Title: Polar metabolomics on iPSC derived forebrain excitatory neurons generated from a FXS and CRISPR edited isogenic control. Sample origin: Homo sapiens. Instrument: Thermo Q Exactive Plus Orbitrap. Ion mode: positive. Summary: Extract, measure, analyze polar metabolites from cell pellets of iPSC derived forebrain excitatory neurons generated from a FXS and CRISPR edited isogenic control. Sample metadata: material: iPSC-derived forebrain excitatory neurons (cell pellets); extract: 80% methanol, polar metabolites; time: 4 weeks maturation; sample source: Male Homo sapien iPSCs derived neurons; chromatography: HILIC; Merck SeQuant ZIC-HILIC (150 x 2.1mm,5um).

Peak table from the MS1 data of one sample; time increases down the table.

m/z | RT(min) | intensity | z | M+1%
153.066 | 11.16 | 2.9e4 | - | -
218.975 | 11.16 | 2.8e4 | - | -
242.175 | 11.16 | 2.3e4 | - | -
183.169 | 11.16 | 2.0e4 | - | -
226.180 | 11.16 | 1.9e4 | - | -
114.092 | 11.19 | 4.1e5 | - | -
126.103 | 11.19 | 2.2e4 | - | -
128.144 | 11.19 | 2.1e4 | - | -
177.127 | 11.19 | 1.9e4 | - | -
184.078 | 11.19 | 1.7e4 | - | -
111.056 | 11.21 | 2.5e5 | - | -
149.071 | 11.21 | 3.3e4 | - | -
324.217 | 11.21 | 2.4e4 | - | -
234.149 | 11.21 | 2.1e4 | - | -
164.128 | 11.23 | 4.0e5 | 1 | 8
118.091 | 11.23 | 7.2e4 | - | -
156.150 | 11.23 | 3.2e4 | - | -
194.137 | 11.23 | 2.8e4 | - | -
211.200 | 11.23 | 2.7e4 | - | -
232.169 | 11.23 | 2.6e4 | - | -
150.128 | 11.23 | 2.3e4 | - | -
257.149 | 11.23 | 2.0e4 | - | -
118.083 | 11.26 | 7.4e4 | - | -
436.866 | 11.26 | 4.6e4 | - | -
148.087 | 11.26 | 3.3e4 | - | -
286.238 | 11.26 | 2.5e4 | - | -
139.098 | 11.26 | 2.4e4 | - | -
220.170 | 11.26 | 2.4e4 | - | -
172.146 | 11.26 | 2.3e4 | - | -
120.093 | 11.26 | 2.0e4 | - | -
238.144 | 11.26 | 1.9e4 | - | -
311.269 | 11.26 | 1.9e4 | - | -
114.092 | 11.28 | 4.5e5 | - | -
430.862 | 11.28 | 3.2e4 | - | -
290.269 | 11.28 | 2.0e4 | - | -
195.138 | 11.28 | 1.9e4 | - | -
95.061 | 11.31 | 3.5e5 | 1 | 9
398.265 | 11.31 | 2.8e4 | - | -
170.129 | 11.31 | 2.7e4 | - | -
180.138 | 11.31 | 2.4e4 | - | -
399.890 | 11.31 | 2.0e4 | - | -
140.071 | 11.33 | 5.2e4 | - | -
185.990 | 11.33 | 3.8e4 | - | -
237.955 | 11.33 | 2.9e4 | - | -
197.129 | 11.33 | 2.7e4 | - | -
137.107 | 11.33 | 2.4e4 | - | -
228.171 | 11.33 | 1.7e4 | - | -
164.070 | 11.33 | 1.6e4 | - | -
199.015 | 11.36 | 3.3e4 | - | -
606.084 | 11.36 | 3.0e4 | - | -
83.050 | 11.36 | 1.9e4 | - | -
131.082 | 11.38 | 2.8e4 | - | -
188.107 | 11.38 | 2.5e4 | - | -
122.060 | 11.38 | 1.7e4 | - | -
380.858 | 11.41 | 8.2e4 | - | -
362.985 | 11.41 | 3.0e4 | - | -
242.175 | 11.41 | 2.5e4 | - | -
160.133 | 11.41 | 1.7e4 | - | -
382.865 | 11.43 | 7.4e4 | - | -
452.844 | 11.43 | 4.6e4 | - | -
474.826 | 11.43 | 4.5e4 | - | -
483.992 | 11.43 | 4.3e4 | - | -
204.008 | 11.43 | 3.3e4 | - | -
402.840 | 11.43 | 3.0e4 | - | -
212.082 | 11.43 | 2.3e4 | - | -
373.322 | 11.43 | 2.2e4 | - | -
241.179 | 11.43 | 2.1e4 | - | -
167.093 | 11.43 | 1.9e4 | - | -
354.867 | 11.45 | 5.7e4 | - | -
222.112 | 11.45 | 3.9e4 | - | -
277.967 | 11.45 | 3.8e4 | - | -
182.118 | 11.45 | 2.1e4 | - | -
142.098 | 11.45 | 2.0e4 | - | -
183.168 | 11.45 | 1.7e4 | - | -
72.081 | 11.48 | 3.9e5 | - | -
81.070 | 11.48 | 2.3e4 | - | -
198.906 | 11.48 | 2.2e4 | - | -
190.134 | 11.48 | 1.9e4 | - | -
189.160 | 11.50 | 1.5e5 | - | -
179.154 | 11.50 | 4.6e4 | - | -
395.893 | 11.50 | 4.4e4 | - | -
293.945 | 11.50 | 3.3e4 | - | -
235.080 | 11.50 | 2.7e4 | - | -
260.011 | 11.50 | 2.1e4 | - | -
203.107 | 11.50 | 2.1e4 | - | -
97.085 | 11.50 | 2.0e4 | - | -
74.117 | 11.50 | 1.6e4 | - | -
259.957 | 11.53 | 3.9e4 | - | -
360.871 | 11.53 | 2.5e4 | - | -
116.127 | 11.53 | 2.3e4 | - | -
200.201 | 11.53 | 2.3e4 | - | -
107.050 | 11.53 | 2.1e4 | - | -
285.181 | 11.53 | 2.1e4 | - | -
108.081 | 11.53 | 2.1e4 | - | -
326.280 | 11.53 | 1.8e4 | - | -
458.848 | 11.55 | 5.6e4 | - | -
194.137 | 11.55 | 2.7e4 | - | -
152.057 | 11.55 | 2.5e4 | - | -
278.881 | 11.55 | 2.1e4 | - | -
71.069 | 11.55 | 2.1e4 | - | -
170.129 | 11.55 | 2.1e4 | - | -
75.103 | 11.55 | 1.9e4 | - | -
382.853 | 11.55 | 1.6e4 | - | -
509.006 | 11.57 | 2.1e4 | - | -
184.170 | 11.57 | 2.0e4 | - | -
86.097 | 11.60 | 4.0e5 | - | -
267.173 | 11.60 | 2.2e4 | - | -
119.093 | 11.60 | 1.7e4 | - | -
95.061 | 11.62 | 3.9e5 | - | -
340.268 | 11.62 | 2.5e4 | - | -
184.133 | 11.62 | 2.4e4 | - | -
146.154 | 11.62 | 1.9e4 | - | -
133.097 | 11.65 | 4.1e5 | 1 | 6
322.873 | 11.65 | 4.5e4 | - | -
162.076 | 11.65 | 2.4e4 | - | -
192.102 | 11.65 | 2.0e4 | - | -
188.107 | 11.65 | 1.8e4 | - | -
439.883 | 11.65 | 1.6e4 | - | -
157.109 | 11.67 | 4.6e4 | - | -
299.949 | 11.67 | 3.2e4 | - | -
496.807 | 11.67 | 2.8e4 | - | -
167.154 | 11.70 | 1.2e5 | - | -
118.082 | 11.70 | 7.5e4 | - | -
183.975 | 11.70 | 5.8e4 | - | -
189.123 | 11.70 | 3.6e4 | - | -
106.052 | 11.70 | 2.9e4 | - | -
159.100 | 11.70 | 2.7e4 | - | -
265.139 | 11.70 | 2.7e4 | - | -
138.103 | 11.70 | 2.4e4 | - | -
151.035 | 11.70 | 2.3e4 | - | -
118.099 | 11.70 | 2.1e4 | - | -
158.137 | 11.70 | 2.1e4 | - | -
242.175 | 11.70 | 2.1e4 | - | -
115.087 | 11.72 | 2.0e5 | - | -
124.041 | 11.72 | 8.1e4 | - | -
185.128 | 11.72 | 5.1e4 | - | -
232.170 | 11.72 | 2.4e4 | - | -
401.898 | 11.72 | 2.2e4 | - | -
139.098 | 11.72 | 1.9e4 | - | -
221.017 | 11.74 | 3.0e4 | - | -
165.068 | 11.74 | 2.9e4 | - | -
167.093 | 11.74 | 2.5e4 | - | -
172.146 | 11.74 | 2.4e4 | - | -
126.103 | 11.74 | 2.4e4 | - | -
116.127 | 11.74 | 1.8e4 | - | -
70.066 | 11.77 | 2.8e5 | - | -
376.849 | 11.77 | 5.3e4 | - | -
176.924 | 11.77 | 3.0e4 | - | -
93.045 | 11.77 | 2.7e4 | - | -
160.133 | 11.77 | 2.5e4 | - | -
286.237 | 11.77 | 2.2e4 | - | -
212.082 | 11.77 | 2.0e4 | - | -
81.070 | 11.77 | 2.0e4 | - | -
157.074 | 11.77 | 1.6e4 | - | -
95.061 | 11.79 | 3.7e5 | - | -
134.081 | 11.79 | 3.1e4 | - | -
261.121 | 11.79 | 2.7e4 | - | -
278.881 | 11.79 | 2.2e4 | - | -
311.269 | 11.79 | 1.9e4 | - | -
242.999 | 11.79 | 1.9e4 | - | -
119.049 | 11.79 | 1.8e4 | - | -
297.916 | 11.82 | 8.5e4 | - | -
369.249 | 11.82 | 6.0e4 | - | -
118.074 | 11.82 | 2.5e4 | - | -
128.144 | 11.82 | 2.2e4 | - | -
181.097 | 11.82 | 2.1e4 | - | -
195.138 | 11.82 | 1.8e4 | - | -
227.102 | 11.84 | 3.0e4 | - | -
322.965 | 11.84 | 2.7e4 | - | -
167.013 | 11.84 | 2.5e4 | - | -
131.082 | 11.84 | 2.3e4 | - | -
180.138 | 11.84 | 2.1e4 | - | -
142.948 | 11.87 | 4.5e5 | - | -
115.123 | 11.87 | 2.1e5 | - | -
379.916 | 11.87 | 7.6e4 | - | -
354.036 | 11.87 | 4.3e4 | - | -
360.871 | 11.87 | 2.3e4 | - | -
164.107 | 11.87 | 2.2e4 | - | -
72.081 | 11.89 | 4.3e5 | - | -
300.892 | 11.89 | 7.1e4 | - | -
183.169 | 11.89 | 2.4e4 | - | -
212.165 | 11.89 | 2.4e4 | - | -
120.056 | 11.89 | 1.8e4 | - | -
171.157 | 11.89 | 1.8e4 | - | -
262.907 | 11.91 | 2.1e5 | - | -
74.091 | 11.91 | 2.5e4 | - | -
196.133 | 11.91 | 2.1e4 | - | -
357.249 | 11.94 | 5.5e4 | - | -
151.035 | 11.94 | 2.9e4 | - | -
203.184 | 11.94 | 2.5e4 | - | -
118.098 | 11.94 | 2.0e4 | - | -
133.086 | 11.94 | 2.0e4 | - | -
158.922 | 11.94 | 2.0e4 | - | -
74.118 | 11.94 | 1.8e4 | - | -
198.124 | 11.96 | 2.1e4 | - | -
113.060 | 11.96 | 1.9e4 | - | -
71.069 | 11.96 | 1.8e4 | - | -
135.077 | 11.99 | 3.1e4 | - | -
244.896 | 11.99 | 2.8e4 | - | -
276.975 | 11.99 | 2.2e4 | - | -
223.119 | 11.99 | 1.6e4 | - | -
236.995 | 12.01 | 3.4e4 | - | -
106.053 | 12.01 | 3.0e4 | - | -
398.265 | 12.01 | 2.5e4 | - | -
228.196 | 12.01 | 2.1e4 | - | -
405.009 | 12.03 | 1.6e5 | - | -
598.068 | 12.03 | 7.2e4 | - | -
195.113 | 12.03 | 2.5e4 | - | -
708.511 | 12.03 | 1.8e4 | - | -
603.024 | 12.06 | 8.1e4 | - | -
118.091 | 12.06 | 7.5e4 | - | -
422.036 | 12.06 | 4.2e4 | - | -
625.005 | 12.06 | 3.9e4 | - | -
523.998 | 12.06 | 3.5e4 | - | -
197.129 | 12.06 | 2.5e4 | - | -
153.066 | 12.06 | 2.5e4 | - | -
165.068 | 12.08 | 3.3e4 | - | -
509.006 | 12.08 | 2.3e4 | - | -
212.081 | 12.11 | 2.6e4 | - | -
238.144 | 12.11 | 2.4e4 | - | -
324.217 | 12.11 | 2.0e4 | - | -
95.061 | 12.13 | 3.9e5 | - | -
175.144 | 12.13 | 2.3e4 | - | -
170.093 | 12.13 | 2.1e4 | - | -
74.095 | 12.16 | 7.3e4 | - | -
240.925 | 12.16 | 3.9e4 | - | -
260.011 | 12.16 | 2.8e4 | - | -
382.853 | 12.16 | 2.1e4 | - | -
290.269 | 12.16 | 1.9e4 | - | -
201.973 | 12.18 | 9.3e4 | - | -
156.042 | 12.18 | 6.8e4 | - | -
480.830 | 12.18 | 3.1e4 | - | -
164.008 | 12.18 | 2.6e4 | - | -
137.059 | 12.18 | 2.3e4 | - | -
196.169 | 12.18 | 2.1e4 | - | -
239.932 | 12.20 | 4.6e4 | - | -
401.897 | 12.20 | 2.3e4 | - | -
242.999 | 12.20 | 2.2e4 | - | -
155.107 | 12.20 | 2.0e4 | - | -
142.951 | 12.20 | 1.5e4 | - | -
146.980 | 12.23 | 3.6e5 | - | -
115.123 | 12.23 | 2.2e5 | 1 | 8
157.134 | 12.23 | 2.0e5 | - | -
236.164 | 12.23 | 3.6e4 | - | -
197.008 | 12.23 | 2.4e4 | - | -
238.898 | 12.23 | 2.4e4 | - | -
123.081 | 12.23 | 2.4e4 | - | -
252.159 | 12.23 | 2.3e4 | - | -
332.884 | 12.23 | 2.3e4 | - | -
192.102 | 12.23 | 1.9e4 | - | -
170.081 | 12.23 | 1.9e4 | - | -
96.081 | 12.25 | 2.7e5 | - | -
118.082 | 12.25 | 7.7e4 | - | -
120.056 | 12.25 | 2.8e4 | - | -
183.169 | 12.25 | 2.7e4 | - | -
203.107 | 12.25 | 2.7e4 | - | -
112.112 | 12.25 | 2.6e4 | - | -
164.107 | 12.25 | 2.5e4 | - | -
181.097 | 12.25 | 2.5e4 | - | -
81.070 | 12.25 | 2.3e4 | - | -
242.907 | 12.25 | 2.0e4 | - | -
137.107 | 12.25 | 1.9e4 | - | -
281.939 | 12.28 | 5.2e4 | - | -
204.008 | 12.28 | 2.9e4 | - | -
118.069 | 12.28 | 2.4e4 | - | -
398.830 | 12.28 | 2.2e4 | - | -
186.149 | 12.30 | 2.3e4 | - | -
158.137 | 12.30 | 2.3e4 | - | -
162.929 | 12.30 | 2.2e4 | - | -
172.146 | 12.30 | 2.1e4 | - | -
311.269 | 12.30 | 2.0e4 | - | -
180.138 | 12.30 | 1.9e4 | - | -
74.117 | 12.30 | 1.8e4 | - | -
303.921 | 12.33 | 5.0e4 | - | -
284.889 | 12.33 | 3.6e4 | - | -
222.920 | 12.33 | 3.5e4 | - | -
96.958 | 12.33 | 3.2e4 | - | -
108.081 | 12.33 | 2.6e4 | - | -
187.108 | 12.33 | 2.4e4 | - | -
167.081 | 12.33 | 2.0e4 | - | -
146.980 | 12.35 | 3.9e5 | - | -
74.095 | 12.35 | 7.4e4 | - | -
319.898 | 12.35 | 4.3e4 | - | -
152.057 | 12.35 | 2.4e4 | - | -
285.200 | 12.35 | 2.1e4 | - | -
128.143 | 12.35 | 2.1e4 | - | -
100.112 | 12.37 | 3.8e5 | - | -
340.884 | 12.37 | 2.3e4 | - | -
114.092 | 12.40 | 4.5e5 | - | -
95.061 | 12.40 | 3.8e5 | - | -
137.071 | 12.40 | 2.6e5 | - | -
223.955 | 12.40 | 5.9e4 | - | -
487.213 | 12.40 | 3.7e4 | - | -
149.082 | 12.40 | 3.2e4 | - | -
244.896 | 12.40 | 2.2e4 | - | -
150.128 | 12.40 | 1.9e4 | - | -
325.160 | 12.42 | 5.0e4 | - | -
140.021 | 12.42 | 2.5e4 | - | -
190.134 | 12.45 | 2.5e4 | - | -
200.201 | 12.45 | 2.3e4 | - | -
228.123 | 12.45 | 2.0e4 | - | -
156.981 | 12.47 | 3.0e4 | - | -
113.060 | 12.49 | 2.5e4 | - | -
212.109 | 12.49 | 1.9e4 | - | -
124.938 | 12.52 | 3.3e4 | - | -
324.217 | 12.52 | 2.5e4 | - | -
242.999 | 12.52 | 2.5e4 | - | -
398.265 | 12.52 | 2.5e4 | - | -
162.076 | 12.52 | 2.5e4 | - | -
159.100 | 12.52 | 2.4e4 | - | -
185.128 | 12.52 | 2.2e4 | - | -
83.050 | 12.52 | 1.9e4 | - | -
179.118 | 12.52 | 1.8e4 | - | -
100.112 | 12.54 | 3.9e5 | - | -
238.898 | 12.54 | 2.7e4 | - | -
170.092 | 12.54 | 2.4e4 | - | -
194.137 | 12.54 | 2.2e4 | - | -
75.103 | 12.54 | 2.1e4 | - | -
240.170 | 12.54 | 1.7e4 | - | -
138.103 | 12.57 | 2.9e4 | - | -
198.080 | 12.57 | 2.5e4 | - | -
135.076 | 12.59 | 2.7e4 | - | -
108.081 | 12.59 | 2.2e4 | - | -
116.002 | 12.59 | 1.9e4 | - | -
169.094 | 12.62 | 7.2e4 | - | -
340.267 | 12.62 | 2.4e4 | - | -
116.073 | 12.64 | 1.7e4 | - | -
119.093 | 12.64 | 1.7e4 | - | -
191.103 | 12.66 | 1.4e5 | - | -
160.076 | 12.66 | 4.8e4 | - | -
143.118 | 12.66 | 3.1e4 | - | -
265.139 | 12.66 | 3.0e4 | - | -
779.699 | 12.66 | 2.8e4 | - | -
358.200 | 12.69 | 8.5e4 | - | -
240.050 | 12.69 | 5.0e4 | - | -
458.000 | 12.69 | 4.5e4 | - | -
486.000 | 12.69 | 4.4e4 | - | -
283.165 | 12.69 | 3.0e4 | - | -
561.982 | 12.69 | 2.8e4 | - | -
212.165 | 12.69 | 2.7e4 | - | -
160.133 | 12.69 | 2.0e4 | - | -
70.066 | 12.71 | 2.5e5 | 1 | 8
276.071 | 12.71 | 2.3e5 | - | -
665.128 | 12.71 | 2.1e5 | 1 | 25
286.055 | 12.71 | 2.0e5 | 1 | 14
555.146 | 12.71 | 1.7e5 | 1 | 20
360.032 | 12.71 | 1.6e5 | - | -
258.061 | 12.71 | 1.5e5 | - | -
385.072 | 12.71 | 5.3e4 | - | -
401.050 | 12.71 | 5.0e4 | - | -
479.982 | 12.71 | 4.9e4 | - | -
425.139 | 12.71 | 4.1e4 | - | -
212.081 | 12.71 | 3.6e4 | - | -
232.169 | 12.71 | 2.9e4 | - | -
226.086 | 12.71 | 2.3e4 | - | -
555.977 | 12.71 | 2.0e4 | - | -
152.057 | 12.71 | 2.0e4 | - | -
366.040 | 12.74 | 2.4e5 | 1 | 13
194.045 | 12.74 | 1.3e5 | - | -
212.055 | 12.74 | 1.0e5 | - | -
464.018 | 12.74 | 7.7e4 | - | -
468.182 | 12.74 | 5.2e4 | - | -
442.023 | 12.74 | 3.9e4 | - | -
182.085 | 12.74 | 3.5e4 | - | -
239.106 | 12.74 | 3.3e4 | - | -
235.080 | 12.74 | 3.3e4 | - | -
464.004 | 12.74 | 3.3e4 | - | -
159.100 | 12.74 | 2.4e4 | - | -
132.077 | 12.74 | 2.4e4 | - | -
126.103 | 12.74 | 2.3e4 | - | -
187.108 | 12.74 | 2.3e4 | - | -
199.108 | 12.74 | 2.1e4 | - | -
285.200 | 12.74 | 2.0e4 | - | -
250.051 | 12.76 | 1.5e5 | - | -
687.110 | 12.76 | 6.6e4 | - | -
388.022 | 12.76 | 5.9e4 | - | -
118.091 | 12.76 | 5.6e4 | - | -
118.093 | 12.76 | 3.0e4 | - | -
160.116 | 12.76 | 2.9e4 | - | -
212.109 | 12.76 | 2.7e4 | - | -
238.144 | 12.76 | 2.6e4 | - | -
148.110 | 12.76 | 2.3e4 | - | -
423.032 | 12.79 | 3.7e4 | - | -
267.173 | 12.79 | 2.8e4 | - | -
289.041 | 12.79 | 2.6e4 | - | -
186.149 | 12.79 | 2.4e4 | - | -
85.051 | 12.79 | 2.2e4 | - | -
95.061 | 12.81 | 3.8e5 | - | -
779.516 | 12.81 | 4.4e4 | - | -
74.095 | 12.83 | 8.4e4 | - | -
118.082 | 12.83 | 7.1e4 | - | -
365.105 | 12.83 | 3.7e4 | - | -
190.134 | 12.83 | 2.2e4 | - | -
387.017 | 12.83 | 2.1e4 | - | -
398.264 | 12.83 | 2.1e4 | - | -
100.112 | 12.86 | 3.5e5 | - | -
191.077 | 12.86 | 6.7e4 | - | -
267.059 | 12.86 | 3.7e4 | - | -
188.107 | 12.86 | 2.4e4 | - | -
105.954 | 12.86 | 2.2e4 | - | -
